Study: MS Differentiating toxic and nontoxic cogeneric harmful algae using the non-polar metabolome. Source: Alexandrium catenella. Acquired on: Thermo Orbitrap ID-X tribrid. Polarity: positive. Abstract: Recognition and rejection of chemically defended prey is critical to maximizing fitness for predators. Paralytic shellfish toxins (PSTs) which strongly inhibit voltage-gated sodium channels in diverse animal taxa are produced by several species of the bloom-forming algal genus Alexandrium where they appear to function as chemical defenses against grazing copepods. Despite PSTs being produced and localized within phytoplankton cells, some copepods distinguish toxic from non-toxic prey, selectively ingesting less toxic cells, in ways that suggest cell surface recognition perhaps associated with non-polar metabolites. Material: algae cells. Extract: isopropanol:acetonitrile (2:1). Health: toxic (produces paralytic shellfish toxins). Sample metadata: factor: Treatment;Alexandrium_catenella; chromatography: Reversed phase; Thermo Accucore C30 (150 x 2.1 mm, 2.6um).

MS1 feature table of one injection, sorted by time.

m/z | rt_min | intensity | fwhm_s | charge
675.676 | 3.10 | 7.1e5 | 2 | 1
708.562 | 3.11 | 1.6e6 | 4 | 1
996.719 | 3.11 | 1.2e6 | 4 | -
939.675 | 3.11 | 1.1e6 | 9 | -
796.572 | 3.11 | 8.0e5 | 2 | -
984.675 | 3.11 | 7.1e5 | 8 | -
1611.059 | 3.12 | 3.0e6 | 3 | 1
1619.178 | 3.12 | 1.3e6 | 2 | -
173.448 | 3.12 | 8.8e5 | 7 | -
760.573 | 3.13 | 4.5e6 | 4 | 1
842.578 | 3.13 | 4.5e6 | 4 | 1
173.449 | 3.13 | 1.9e6 | 6 | -
600.483 | 3.13 | 1.6e6 | 4 | -
1616.014 | 3.13 | 1.5e6 | 3 | 1
840.543 | 3.13 | 1.1e6 | 4 | -
333.242 | 3.13 | 1.0e6 | 4 | -
780.354 | 3.13 | 1.0e6 | 5 | -
792.898 | 3.13 | 9.0e5 | 4 | -
743.586 | 3.13 | 7.9e5 | 5 | -
1439.022 | 3.13 | 2.5e6 | 4 | 1
635.467 | 3.13 | 1.4e6 | 4 | -
962.662 | 3.13 | 1.1e6 | 7 | 2
742.562 | 3.13 | 8.3e5 | 4 | -
622.525 | 3.14 | 4.6e6 | 3 | 1
670.468 | 3.14 | 1.9e6 | 3 | -
698.500 | 3.14 | 7.5e5 | 4 | -
940.649 | 3.15 | 1.8e6 | 6 | 2
956.725 | 3.16 | 1.6e6 | 3 | 1
1028.631 | 3.16 | 1.0e6 | 3 | 1
587.410 | 3.16 | 7.9e5 | 3 | -
643.476 | 3.16 | 6.4e5 | 11 | -
838.546 | 3.17 | 2.8e6 | 3 | 1
830.614 | 3.17 | 2.5e6 | 9 | 1
938.672 | 3.17 | 1.4e6 | 10 | -
930.646 | 3.17 | 1.1e6 | 9 | 1
952.693 | 3.17 | 1.0e6 | 4 | 1
1033.712 | 3.17 | 7.8e5 | 4 | 2
845.633 | 3.17 | 7.2e5 | 2 | -
843.502 | 3.17 | 7.1e5 | 3 | -
649.458 | 3.17 | 6.3e5 | 2 | -
